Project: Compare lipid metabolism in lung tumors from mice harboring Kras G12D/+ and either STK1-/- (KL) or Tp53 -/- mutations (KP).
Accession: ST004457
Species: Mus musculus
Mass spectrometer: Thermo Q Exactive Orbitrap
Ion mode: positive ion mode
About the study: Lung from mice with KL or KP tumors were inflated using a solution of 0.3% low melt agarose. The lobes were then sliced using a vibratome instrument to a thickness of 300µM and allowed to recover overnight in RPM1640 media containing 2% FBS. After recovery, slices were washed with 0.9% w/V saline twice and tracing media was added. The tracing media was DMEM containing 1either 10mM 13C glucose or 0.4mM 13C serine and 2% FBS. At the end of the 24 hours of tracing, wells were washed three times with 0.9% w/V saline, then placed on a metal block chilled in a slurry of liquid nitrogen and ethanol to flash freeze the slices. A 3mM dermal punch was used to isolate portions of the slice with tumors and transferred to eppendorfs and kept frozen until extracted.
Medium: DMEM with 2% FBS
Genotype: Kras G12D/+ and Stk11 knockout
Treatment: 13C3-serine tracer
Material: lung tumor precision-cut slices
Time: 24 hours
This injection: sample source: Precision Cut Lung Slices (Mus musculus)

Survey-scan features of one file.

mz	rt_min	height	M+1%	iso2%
834.755	13.84	2.5e7	57	16
877.725	13.84	2.2e7	58	18
892.679	13.84	8.4e6	46	12
662.572	13.85	7.2e7	44	10
645.546	13.85	1.3e7	43	11
620.561	13.88	9.7e7	43	9
585.524	13.89	6.7e6	48	10
603.535	13.90	8.6e7	41	8
625.517	13.90	1.3e7	-	-
638.572	13.91	7.3e7	43	9
868.680	13.91	9.4e6	57	-
670.577	13.91	9.0e6	49	-
643.527	13.91	7.5e6	41	-
652.551	13.92	8.3e6	53	18
879.820	13.94	6.3e7	-	-
796.739	13.94	5.0e7	55	16
929.836	13.94	1.8e7	-	-
596.561	13.95	3.3e7	42	8
579.535	13.95	1.8e7	43	9
561.524	13.95	1.4e7	37	8
648.629	13.96	3.2e7	-	-
649.632	13.96	2.7e7	-	-
930.839	13.96	6.4e6	24	-
650.635	13.97	4.1e7	39	8
928.833	13.98	2.7e7	-	-
880.823	13.99	2.1e7	-	-
688.587	13.99	1.3e7	43	11
716.634	14.00	3.4e7	54	13
878.817	14.01	1.0e8	-	-
593.598	14.01	1.3e7	45	10
908.807	14.01	8.8e6	63	-
794.687	14.02	1.2e7	59	30
834.680	14.02	1.1e7	55	32
812.698	14.02	4.2e7	53	30
646.577	14.03	2.2e8	47	11
629.550	14.03	8.4e7	48	10
651.532	14.03	2.4e7	45	10
611.540	14.03	1.1e7	44	9
631.603	14.05	1.8e7	45	9
803.701	14.05	7.9e6	59	36
681.619	14.06	8.1e6	47	12
815.701	14.11	1.0e9	54	18
837.681	14.12	3.4e7	49	16
1630.394	14.12	8.7e6	124	68
622.613	14.19	5.6e7	49	27
604.603	14.19	5.0e7	48	26
841.715	14.19	2.1e7	56	-
923.789	14.20	1.2e8	-	-
664.588	14.22	7.4e6	39	-
922.786	14.22	1.9e8	-	-
666.618	14.23	1.6e8	52	12
555.535	14.23	3.6e7	38	9
655.673	14.23	3.2e7	44	10
637.662	14.24	2.4e7	45	11
570.546	14.26	8.5e6	35	7
648.629	14.27	2.2e8	50	20
670.611	14.27	1.9e7	52	22
927.741	14.27	9.9e6	-	-
630.619	14.28	1.7e8	50	19
671.574	14.32	9.8e6	-	-
884.770	14.33	1.3e7	62	20
814.713	14.33	7.1e6	-	-
579.535	14.35	8.5e7	41	7
614.572	14.35	5.1e7	40	9
619.527	14.35	8.4e6	43	8
974.808	14.35	6.5e6	-	-
972.802	14.36	2.7e7	-	-
953.836	14.36	1.1e7	-	-
753.428	14.38	3.6e7	34	5
537.524	14.39	1.2e8	39	8
555.535	14.39	9.2e7	38	7
572.561	14.39	7.1e7	38	7
577.517	14.39	1.8e7	41	-
628.551	14.39	1.0e7	-	-
973.805	14.42	1.8e7	-	-
631.566	14.43	8.8e6	49	14
844.679	14.44	9.3e6	57	-
596.561	14.44	7.5e6	39	7
952.833	14.45	1.6e7	-	-
670.577	14.48	8.5e6	-	-
954.848	14.48	8.4e6	67	-
674.644	14.50	7.5e6	47	25
626.636	14.51	9.4e7	40	8
817.716	14.51	8.0e7	69	78
625.632	14.51	4.4e7	-	-
624.629	14.51	4.3e7	-	-
640.587	14.52	3.1e7	42	10
918.695	14.54	9.6e6	55	17
605.550	14.55	2.6e7	45	-
856.775	14.56	2.3e7	64	-
926.817	14.56	2.3e7	58	-
632.634	14.56	1.2e7	49	18
654.566	14.56	1.1e7	-	-
581.550	14.57	2.1e7	38	9
668.655	14.57	9.6e6	42	17
598.577	14.57	2.4e7	44	8
563.540	14.57	2.0e7	43	7
903.741	14.58	1.3e7	-	-
648.593	14.59	2.2e7	45	12
830.719	14.59	7.1e6	-	-
631.566	14.60	9.2e6	48	13
650.645	14.61	6.4e7	-	-
651.648	14.61	5.1e7	-	-
652.651	14.62	8.3e7	42	7
829.715	14.62	1.5e7	-	-
728.582	14.62	1.5e7	48	13
646.577	14.63	8.7e6	-	-
636.629	14.64	1.6e7	46	18
618.618	14.64	1.5e7	43	19
655.567	14.64	9.4e6	45	7
898.784	14.66	3.1e8	59	-
672.592	14.66	3.4e7	48	10
860.770	14.66	2.3e7	60	17
894.695	14.66	1.7e7	56	-
904.744	14.66	8.2e6	-	-
827.710	14.70	1.0e7	-	-
822.755	14.75	3.6e8	58	17
870.695	14.75	1.2e7	58	-
900.799	14.86	1.3e8	59	18
922.785	14.86	7.7e7	69	22
902.728	14.86	2.1e7	-	-
950.816	14.86	1.2e7	71	-
917.699	14.86	7.0e6	-	-
896.771	14.87	5.8e8	64	-
680.582	14.87	2.3e7	47	10
901.725	14.95	3.2e7	-	-
674.608	14.98	7.2e6	-	-
640.651	15.00	6.5e6	39	-
808.776	15.05	7.4e6	58	-
716.634	15.07	6.5e6	54	-
843.731	15.11	1.0e7	62	24
650.645	15.15	2.9e8	52	30
632.634	15.15	2.5e8	52	28
1300.283	15.15	7.2e6	99	84
672.626	15.16	1.6e7	48	29
556.530	15.21	8.9e6	-	-
676.660	15.25	7.5e6	48	26
903.742	15.29	7.5e6	-	-
635.654	15.30	6.9e6	-	-
876.802	15.31	1.1e8	60	19
882.791	15.31	1.1e8	64	21
887.747	15.31	9.7e6	61	17
642.603	15.36	6.9e6	45	-
607.566	15.39	1.1e7	41	-
954.848	15.39	9.6e6	67	26
781.460	15.42	2.3e7	42	6
634.650	15.42	1.4e7	-	-
872.714	15.42	9.8e6	-	-
656.582	15.45	1.3e7	42	-
565.556	15.45	9.4e6	40	9
583.566	15.46	8.2e6	37	9
600.593	15.46	8.1e6	40	11
885.809	15.46	6.7e6	-	-
910.786	15.49	8.9e6	61	23
654.667	15.56	2.9e8	42	9
652.661	15.56	1.3e8	-	-
653.664	15.56	1.3e8	-	-
692.634	15.60	3.2e7	53	-
742.650	15.66	1.1e7	-	-
972.801	15.68	4.5e7	65	-
877.725	15.68	3.7e7	54	17
948.801	15.68	3.4e7	68	-
682.598	15.68	1.1e7	45	11
743.653	15.68	6.5e6	-	-
872.770	15.69	7.6e8	61	20
997.805	15.69	9.0e6	-	-
893.699	15.69	7.2e6	-	-
927.741	15.75	1.7e7	-	-
996.801	15.75	1.2e7	-	-
922.786	15.76	3.0e8	65	32
928.742	15.79	9.8e6	-	-
928.832	15.84	3.4e7	66	20
927.820	15.84	2.2e7	-	-
976.833	15.84	7.6e6	-	-
926.816	15.87	3.4e7	-	-
708.614	15.90	7.5e6	47	16
886.786	15.98	1.0e7	-	-
887.789	16.00	6.7e6	-	-
851.779	16.01	4.4e7	-	-
854.759	16.01	8.5e6	-	-
887.825	16.01	7.9e6	-	-
854.728	16.04	2.5e7	-	-
575.503	16.04	1.5e7	-	-
886.822	16.04	1.3e7	-	-
848.771	16.07	1.2e9	60	19
852.782	16.07	8.2e6	-	-
869.699	16.07	9.3e6	-	-
1679.507	16.07	9.2e6	110	-
551.503	16.07	7.9e6	38	-
855.731	16.07	7.3e6	25	-
853.724	16.08	4.4e7	-	-
925.804	16.14	3.4e7	-	-
837.811	16.14	9.8e6	-	-
836.808	16.18	1.7e7	-	-
928.777	16.18	1.1e7	69	-
902.817	16.23	2.3e7	-	-
906.839	16.24	9.2e6	-	-
980.864	16.24	6.4e6	68	-
904.832	16.31	5.0e7	59	-
903.820	16.31	1.6e7	-	-
678.676	16.31	8.5e6	57	35
636.665	16.35	1.8e7	42	11
910.821	16.38	3.4e7	62	20
908.806	16.38	2.7e7	65	-
998.817	16.38	9.9e6	70	26
858.791	16.39	3.5e7	65	17
584.561	16.45	2.0e7	41	8
898.786	16.47	6.4e8	64	21
903.741	16.47	3.3e7	64	20
919.715	16.48	7.5e6	56	-
746.681	16.55	8.6e6	-	-
972.801	16.55	9.9e7	70	26
880.761	16.55	9.1e6	72	25
977.757	16.55	7.8e6	63	23
809.491	16.68	1.2e7	37	6
928.760	16.68	7.6e6	-	-
841.802	16.75	2.4e7	58	-
955.851	16.76	7.2e6	-	-
954.848	16.82	1.1e7	-	-
682.698	16.82	1.1e7	44	11
906.778	16.82	7.2e6	59	19
881.747	16.85	7.4e6	-	-
874.786	16.86	9.8e8	61	20
834.791	16.86	7.3e6	-	-
895.715	16.87	8.8e6	59	21
879.740	16.88	4.2e7	57	-
878.798	16.91	7.1e6	-	-
836.770	17.01	2.6e7	58	17
886.785	17.01	7.9e6	65	-
904.775	17.02	1.6e7	64	-
718.650	17.03	5.3e7	54	-
720.656	17.06	7.5e6	-	-
911.789	17.13	9.8e6	-	-
910.786	17.17	1.5e7	-	-
974.817	17.23	3.2e7	74	26
925.805	17.24	1.1e8	-	-
930.848	17.24	2.7e7	67	22
998.817	17.24	9.8e6	76	-
1004.864	17.24	9.6e6	66	29
929.757	17.25	1.3e7	-	-
924.802	17.29	1.7e8	-	-
926.808	17.29	3.9e7	23	3
884.807	17.29	3.0e7	-	-
885.810	17.38	1.9e7	-	-
953.756	17.38	1.3e7	62	-
948.801	17.39	1.6e8	66	-
930.760	17.39	7.6e6	-	-
950.812	17.42	4.8e7	-	-
863.790	17.50	6.7e6	30	-
862.787	17.52	1.2e7	-	-
930.791	17.59	2.4e7	64	22
951.819	17.59	2.3e7	35	-
862.822	17.59	8.5e6	-	-
900.801	17.60	1.5e8	64	22
880.775	17.60	1.5e7	63	21
886.817	17.60	6.6e6	62	19
668.634	17.66	4.9e7	51	12
905.757	17.69	1.2e7	62	19
673.589	17.71	1.9e7	50	-
734.570	17.88	1.0e7	44	11
